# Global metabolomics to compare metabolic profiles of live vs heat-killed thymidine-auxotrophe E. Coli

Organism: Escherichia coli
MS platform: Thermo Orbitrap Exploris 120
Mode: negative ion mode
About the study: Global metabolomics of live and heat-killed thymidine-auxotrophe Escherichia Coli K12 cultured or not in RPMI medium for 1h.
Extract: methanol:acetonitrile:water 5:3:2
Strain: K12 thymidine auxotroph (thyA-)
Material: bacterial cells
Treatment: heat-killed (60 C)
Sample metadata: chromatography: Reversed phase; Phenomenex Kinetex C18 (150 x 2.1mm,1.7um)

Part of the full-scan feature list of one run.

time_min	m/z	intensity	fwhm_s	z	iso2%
3.70	773.470	1.8e5	4	-	-
3.70	77.955	1.2e5	4	-	-
3.70	694.584	1.1e5	3	-	-
3.70	593.373	7.0e5	9	-	-
3.70	730.540	6.7e5	7	1	-
3.70	232.925	5.9e5	2	-	-
3.70	76.500	5.7e5	27	-	-
3.70	128.035	4.5e5	2	-	-
3.70	719.596	4.1e5	4	-	-
3.70	450.256	3.8e5	1	-	-
3.70	335.021	3.6e5	2	-	-
3.70	425.186	3.4e5	6	-	-
3.70	788.418	2.6e5	5	-	-
3.70	76.611	2.2e5	25	-	-
3.70	292.892	2.2e5	1	-	-
3.70	756.554	2.0e5	4	-	-
3.70	128.010	2.0e5	7	-	-
3.70	468.136	2.0e5	2	-	-
3.70	611.384	1.7e5	5	-	-
3.70	728.524	1.6e5	4	-	-
3.70	730.602	1.5e5	2	-	-
3.70	796.587	1.3e5	2	-	-
3.70	575.372	1.0e5	2	-	-
3.70	582.882	1.0e5	1	-	-
3.71	375.070	7.1e5	2	-	-
3.71	88.004	4.8e5	3	-	-
3.71	278.050	4.1e5	6	-	-
3.71	452.278	4.0e5	3	1	-
3.71	132.954	3.8e5	3	-	-
3.71	288.073	2.9e5	4	-	-
3.71	436.242	2.5e5	2	-	-
3.71	449.249	2.4e5	2	-	-
3.71	760.467	2.4e5	2	-	-
3.71	310.902	2.4e5	1	-	-
3.71	87.009	2.3e5	5	-	-
3.71	200.986	2.2e5	4	-	-
3.71	329.288	2.2e5	4	-	-
3.71	101.024	2.0e5	31	-	-
3.71	444.262	1.5e5	1	-	-
3.71	731.605	1.5e5	4	-	-
3.71	467.232	1.5e5	4	-	-
3.71	711.570	1.4e5	2	1	106
3.71	145.033	1.4e5	4	-	-
3.71	773.634	1.3e5	4	-	-
3.71	215.033	1.3e5	4	-	-
3.71	463.265	1.3e5	1	-	-
3.71	401.130	1.3e5	2	-	-
3.71	392.317	1.2e5	2	-	-
3.71	313.114	1.1e5	4	-	-
3.71	669.299	1.1e5	8	-	-
3.71	256.059	9.1e4	2	-	-
3.71	175.061	7.0e4	4	-	-
3.71	89.024	7.2e5	5	-	-
3.71	241.073	6.5e5	4	-	-
3.71	165.019	6.2e5	4	-	-
3.71	353.032	4.6e5	4	-	-
3.71	772.467	3.5e5	4	-	-
3.71	464.279	3.5e5	3	-	-
3.71	617.482	3.2e5	5	1	-
3.71	103.040	3.1e5	18	-	-
3.71	478.294	3.1e5	2	1	-
3.71	804.410	3.0e5	2	1	71
3.71	75.009	2.8e5	5	-	-
3.71	417.341	2.5e5	5	-	-
3.71	470.152	2.1e5	2	-	-
3.71	172.958	2.1e5	2	-	-
3.71	263.950	2.0e5	3	-	-
3.71	355.029	2.0e5	4	-	-
3.71	121.030	2.0e5	7	-	-
3.71	154.881	1.9e5	2	-	-
3.71	118.970	1.8e5	3	-	-
3.71	174.887	1.7e5	2	-	-
3.71	161.028	1.6e5	2	-	-
3.71	468.290	1.6e5	4	-	-
3.71	350.109	1.6e5	3	-	-
3.71	437.042	1.6e5	1	-	-
3.71	492.310	1.4e5	3	-	-
3.71	280.974	1.3e5	3	-	-
3.71	97.328	1.3e5	4	-	-
3.71	864.366	1.3e5	2	-	-
3.71	116.035	1.2e5	1	-	-
3.71	306.083	1.1e5	4	-	-
3.71	604.399	1.1e5	1	-	-
3.71	243.124	1.0e5	2	-	-
3.71	217.072	8.5e4	2	-	-
3.71	315.181	7.8e4	3	-	-
3.71	227.041	7.6e4	7	-	-
3.72	473.385	7.1e5	4	1	-
3.72	96.922	7.0e5	3	-	-
3.72	152.884	5.3e5	2	-	-
3.72	150.887	5.1e5	2	-	-
3.72	331.284	4.9e5	3	-	-
3.72	361.278	3.3e5	2	-	-
3.72	547.422	2.8e5	3	-	-
3.72	284.268	2.7e5	13	-	-
3.72	268.059	2.7e5	4	-	-
3.72	166.994	2.6e5	20	-	-
3.72	449.295	2.5e5	3	-	-
3.72	210.931	2.4e5	3	-	-
3.72	299.044	2.4e5	4	-	-
3.72	435.044	2.4e5	2	-	-
3.72	281.129	2.4e5	2	-	-
3.72	284.775	2.3e5	2	-	-
3.72	174.042	2.3e5	5	-	-
3.72	169.834	2.2e5	4	-	-
3.72	341.109	2.0e5	2	-	-
3.72	641.573	1.9e5	6	-	-
3.72	231.087	1.7e5	3	-	-
3.72	72.993	1.7e5	7	-	-
3.72	201.077	1.6e5	3	-	-
3.72	579.358	1.6e5	4	-	-
3.72	324.231	1.5e5	1	-	-
3.72	169.016	1.5e5	3	-	-
3.72	301.095	1.5e5	4	-	-
3.72	565.227	1.3e5	2	-	-
3.72	465.307	1.3e5	3	-	-
3.72	175.043	1.2e5	4	-	-
3.72	216.051	1.2e5	4	-	-
3.72	215.092	1.1e5	2	-	-
3.72	151.040	1.0e5	4	-	-
3.72	222.121	9.8e4	1	-	-
3.72	189.059	9.7e4	4	-	-
3.72	259.119	8.7e4	2	-	-
3.72	308.099	8.7e4	3	-	-
3.72	429.214	6.8e5	2	1	-
3.72	270.798	5.8e5	3	-	-
3.72	210.842	4.0e5	2	-	-
3.72	239.094	3.0e5	4	-	-
3.72	173.082	2.5e5	3	-	-
3.72	212.839	1.9e5	2	-	-
3.72	306.197	1.6e5	2	-	-
3.72	187.061	1.5e5	2	-	-
3.72	461.349	1.5e5	4	-	-
3.72	282.778	1.5e5	2	-	-
3.72	281.249	1.5e5	13	-	-
3.72	229.072	1.4e5	2	-	-
3.72	159.066	1.4e5	5	-	-
3.72	286.772	1.4e5	2	-	-
3.72	245.103	1.1e5	4	-	-
3.72	207.106	9.5e4	2	-	-
3.72	100.991	9.3e4	2	-	-
3.72	171.048	8.3e4	11	-	-
3.73	208.845	2.3e5	3	-	-
3.73	119.947	2.0e5	3	-	-
3.73	170.046	1.9e5	2	-	-
3.73	400.692	7.7e4	2	-	-
3.73	208.935	5.7e5	3	-	-
3.73	187.098	4.2e5	3	-	-
3.73	195.906	3.9e5	2	-	-
3.73	138.971	2.1e5	2	-	-
3.73	272.795	1.9e5	2	-	-
3.73	386.715	1.8e5	2	-	-
3.73	192.911	1.6e5	2	-	-
3.73	442.677	1.3e5	2	-	-
3.73	201.113	1.1e5	3	-	-
3.73	330.754	9.9e4	2	-	-
3.73	460.648	9.6e4	2	-	-
3.73	601.323	8.6e4	1	-	-
3.73	176.895	6.3e4	1	-	-
3.73	100.934	5.8e4	1	-	-
3.73	266.804	5.0e5	3	-	-
3.73	164.840	4.0e5	2	-	-
3.73	122.072	3.4e5	2	-	-
3.73	326.760	2.8e5	3	-	-
3.73	163.840	2.8e5	2	-	-
3.73	165.837	2.6e5	2	-	-
3.73	516.956	2.4e5	2	1	85
3.73	328.757	2.3e5	2	-	-
3.73	145.051	1.8e5	4	-	-
3.73	444.674	1.8e5	2	-	-
3.73	166.835	1.6e5	2	-	-
3.73	161.046	1.5e5	5	-	-
3.73	384.718	1.5e5	2	-	-
3.73	173.046	1.5e5	5	-	-
3.73	502.633	1.3e5	2	-	-
3.73	446.671	1.2e5	1	-	-
3.73	166.837	1.0e5	1	-	-
3.73	102.957	1.0e5	3	-	-
3.73	516.609	8.1e4	2	-	-
3.73	382.721	7.9e4	2	-	-
3.73	518.607	7.6e4	1	-	-
3.73	576.565	7.4e4	1	-	-
3.73	129.994	6.8e4	1	-	-
3.73	229.144	6.1e4	2	-	-
3.74	162.842	4.1e5	2	-	-
3.74	156.991	2.5e5	2	-	-
3.74	223.020	2.3e5	2	-	-
3.74	291.903	2.2e5	1	-	-
3.74	294.896	2.0e5	1	-	-
3.74	324.763	1.4e5	2	-	-
3.74	164.838	1.3e5	4	-	-
3.74	204.051	1.3e5	3	-	-
3.74	228.125	1.3e5	2	-	-
3.74	504.630	1.3e5	1	-	-
3.74	500.636	1.2e5	2	-	-
3.74	560.591	1.0e5	2	-	-
3.74	356.848	1.0e5	1	-	-
3.74	562.588	9.9e4	1	-	-
3.74	85.029	9.6e4	8	-	-
3.74	234.976	9.4e4	2	-	-
3.74	161.914	9.2e4	3	-	-
3.74	458.651	8.9e4	2	-	-
3.74	388.712	8.6e4	2	-	-
3.74	202.946	8.0e4	3	-	-
3.74	462.645	7.6e4	1	-	-
3.74	558.594	7.6e4	1	-	-
3.74	203.056	7.2e4	1	-	-
3.74	189.077	6.8e4	4	-	-
3.74	578.562	5.9e4	2	-	-
3.74	196.901	6.3e5	2	-	-
3.74	237.916	3.9e5	1	-	-
3.74	256.922	3.8e5	1	-	-
3.74	254.927	3.5e5	2	-	-
3.74	354.861	3.3e5	1	-	-
3.74	212.926	2.3e5	2	-	-
3.74	239.911	2.1e5	1	-	-
3.74	356.858	1.9e5	1	-	-
3.74	272.893	1.7e5	2	-	-
3.74	274.889	1.5e5	1	-	-
3.74	293.899	1.3e5	1	-	-
3.74	269.249	8.8e4	20	-	-
3.74	197.901	7.9e4	1	-	-
3.74	215.129	7.7e4	2	-	-
3.74	115.004	5.8e4	4	-	-
3.75	179.944	6.0e5	3	-	-
3.75	216.919	3.9e5	3	-	-
3.75	201.893	3.2e5	4	-	-
3.75	138.890	2.3e5	8	-	-
3.75	253.217	1.7e5	16	-	-
3.75	341.009	1.6e5	2	-	-
3.75	215.921	1.1e5	1	-	-
3.75	339.012	3.5e5	1	-	-
3.75	404.208	2.6e5	1	-	-
3.75	171.103	1.7e5	4	-	-
3.75	303.036	1.6e5	2	-	-
3.75	242.176	1.5e5	2	-	-
3.75	221.067	1.4e5	7	-	-
3.75	168.972	1.1e5	1	-	-
3.75	160.934	1.0e5	4	-	-
3.75	748.683	8.7e4	2	-	-
3.75	120.923	8.6e4	1	-	-
3.75	410.732	8.5e4	2	-	-
3.75	445.187	7.1e4	1	-	-
3.75	293.176	6.6e4	2	-	-
3.75	468.691	5.8e4	2	-	-
3.75	354.771	5.6e4	2	-	-
3.75	359.019	5.3e4	6	-	-
3.76	404.845	5.8e5	2	1	-
3.76	486.813	5.5e5	1	-	-
3.76	123.969	4.6e5	2	-	-
3.76	488.809	4.6e5	1	-	-
3.76	256.236	4.5e5	23	-	-
3.76	124.966	3.7e5	2	-	-
3.76	387.000	3.1e5	1	-	-
3.76	324.872	3.0e5	1	-	-
3.76	264.905	2.8e5	2	-	-
3.76	305.032	2.8e5	2	-	-
3.76	285.083	2.8e5	19	-	-
3.76	242.903	2.6e5	4	-	-
3.76	119.924	2.6e5	2	-	-
3.76	606.747	2.5e5	2	1	96
3.76	280.866	2.2e5	3	-	-
3.76	323.042	1.7e5	2	-	-
3.76	386.836	1.4e5	2	-	-
3.76	526.774	1.4e5	2	-	-
3.76	528.936	1.3e5	1	-	-
3.76	548.776	1.1e5	1	-	-
3.76	709.101	1.0e5	2	-	-
3.76	412.729	8.9e4	1	-	-
3.76	411.257	7.7e4	1	-	-
3.76	224.948	6.4e4	3	-	-
3.76	262.909	6.1e5	2	-	-
3.76	123.902	5.5e5	4	-	-
3.76	238.892	4.4e5	2	-	-
3.76	325.038	3.5e5	2	-	-
3.76	240.077	3.1e5	14	-	-
3.76	402.849	2.8e5	2	-	-
3.76	234.859	2.5e5	2	-	-
3.76	125.900	2.3e5	5	-	-
3.76	174.954	2.1e5	3	-	-
3.76	546.780	1.8e5	2	-	-
3.76	216.909	1.6e5	1	-	-
3.76	226.943	1.5e5	2	-	-
3.76	420.972	1.5e5	3	-	-
3.76	292.818	1.4e5	2	-	-
3.76	318.832	1.3e5	2	-	-
3.76	85.008	1.3e5	2	-	-
3.76	294.815	1.3e5	3	-	-
3.76	263.909	1.0e5	2	-	-
3.76	301.040	9.3e4	2	-	-
3.76	385.004	9.0e4	1	-	-
3.76	228.939	8.5e4	1	-	-
3.76	444.805	8.5e4	4	-	-
3.76	622.716	8.4e4	1	-	-
3.76	156.916	8.1e4	2	-	-
3.76	300.098	8.0e4	7	-	-
3.76	246.950	7.8e4	1	-	-
3.76	268.928	7.4e4	1	-	-
3.76	504.771	7.3e4	1	-	-
3.76	668.710	6.9e4	2	-	-
3.76	127.897	6.8e4	6	-	-
3.76	424.797	6.2e4	1	-	-
3.76	376.791	5.8e4	1	-	-
3.77	538.751	5.6e5	2	1	62
3.77	558.758	3.5e5	2	1	56
3.77	260.914	2.9e5	4	-	-
3.77	243.069	2.4e5	2	-	-
3.77	154.919	2.3e5	2	-	-
3.77	103.004	2.2e5	3	-	-
3.77	260.874	2.1e5	2	-	-
3.77	666.714	1.4e5	2	-	-
3.77	234.820	1.3e5	9	-	-
3.77	368.879	1.3e5	2	-	-
3.77	352.774	1.2e5	2	-	-
3.77	479.785	1.0e5	1	-	-
3.77	366.883	1.0e5	2	-	-
3.77	542.744	8.1e4	1	-	-
3.77	213.150	7.4e4	2	-	-
3.77	185.118	7.2e4	5	-	-
3.77	422.968	6.3e4	2	-	-
3.77	274.868	5.3e4	1	-	-
3.77	114.936	6.6e5	8	-	-
3.77	181.940	2.2e5	5	-	-
3.77	156.997	2.2e5	5	-	-
3.77	462.816	1.4e5	3	-	-
3.77	143.108	1.2e5	3	-	-
3.77	212.877	8.1e4	3	-	-
3.77	350.777	7.7e4	4	-	-
3.77	664.718	7.2e4	3	-	-
3.77	286.910	6.5e4	3	-	-
3.77	196.885	5.7e4	5	-	-
3.77	96.976	4.0e5	6	-	-
3.77	454.787	3.2e5	2	1	91
3.77	300.874	3.0e5	4	-	-
3.77	522.783	2.8e5	3	1	82
3.77	158.993	2.5e5	5	-	-
3.77	279.870	1.9e5	5	-	-
3.77	478.786	1.8e5	2	-	-
3.77	500.779	1.7e5	2	1	67
3.77	99.971	1.3e5	4	-	-
3.77	381.847	1.1e5	4	-	-
3.77	458.779	1.1e5	2	-	-
3.77	284.914	9.0e4	3	-	-
3.77	301.874	7.8e4	3	-	-
3.77	158.925	7.1e4	4	-	-
3.77	95.025	6.6e4	6	-	-
3.77	341.109	5.6e4	8	-	-
3.78	157.123	4.6e5	2	-	-
3.78	182.937	1.5e5	5	-	-
3.78	420.806	1.2e5	3	-	-
3.78	584.745	1.2e5	3	-	-
3.78	536.757	1.0e5	3	-	-
3.78	616.729	8.6e4	2	-	-
3.78	618.726	7.9e4	2	-	-
3.78	596.723	7.3e4	2	-	-
3.78	154.947	7.0e4	15	-	-
3.78	130.931	6.1e4	5	-	-
3.78	324.763	5.8e4	3	-	-
3.78	277.874	6.2e5	7	-	-
3.78	88.988	3.7e5	4	-	-
3.78	315.254	3.2e5	1	-	-
3.78	180.860	2.8e5	5	-	-
3.78	280.785	1.7e5	4	-	-
3.78	258.837	1.4e5	2	-	-
3.78	614.733	9.2e4	2	-	-
3.78	163.096	9.1e4	6	-	-
3.78	572.104	8.4e4	3	-	-
3.78	256.836	7.6e4	3	-	-
3.78	299.878	7.6e4	3	-	-
3.78	574.104	7.2e4	4	-	-
3.78	279.786	6.6e4	2	-	-
3.78	556.763	6.2e4	2	-	-
3.79	298.879	3.6e5	3	-	-
3.79	171.139	3.3e5	2	-	-
3.79	436.821	3.3e5	4	1	65
3.79	312.856	3.3e5	4	-	-
3.79	65.015	3.2e5	26	-	-
3.79	239.911	2.2e5	4	-	-
3.79	416.814	2.1e5	3	1	105
3.79	177.860	2.0e5	6	-	-
3.79	306.857	1.9e5	4	-	-
3.79	172.958	1.9e5	19	-	-
3.79	460.820	1.7e5	3	1	-
3.79	314.858	1.4e5	3	-	-
3.79	520.787	1.4e5	2	-	-
3.79	458.825	1.3e5	2	-	-
3.79	518.791	1.1e5	3	-	-
3.79	582.749	1.0e5	3	-	-
3.79	274.786	1.0e5	3	-	-
3.79	271.228	8.8e4	2	-	-
3.79	569.105	8.4e4	2	-	-
3.79	161.890	7.8e4	4	-	-
3.79	214.859	7.2e4	8	-	-
3.79	396.818	7.0e4	3	-	-
3.79	199.897	6.2e4	5	-	-
3.79	255.926	5.9e4	5	-	-
3.79	184.859	5.7e4	2	-	-
3.79	594.727	5.6e4	3	-	-
3.79	258.918	6.4e5	4	-	-
3.79	378.852	5.7e5	3	1	92
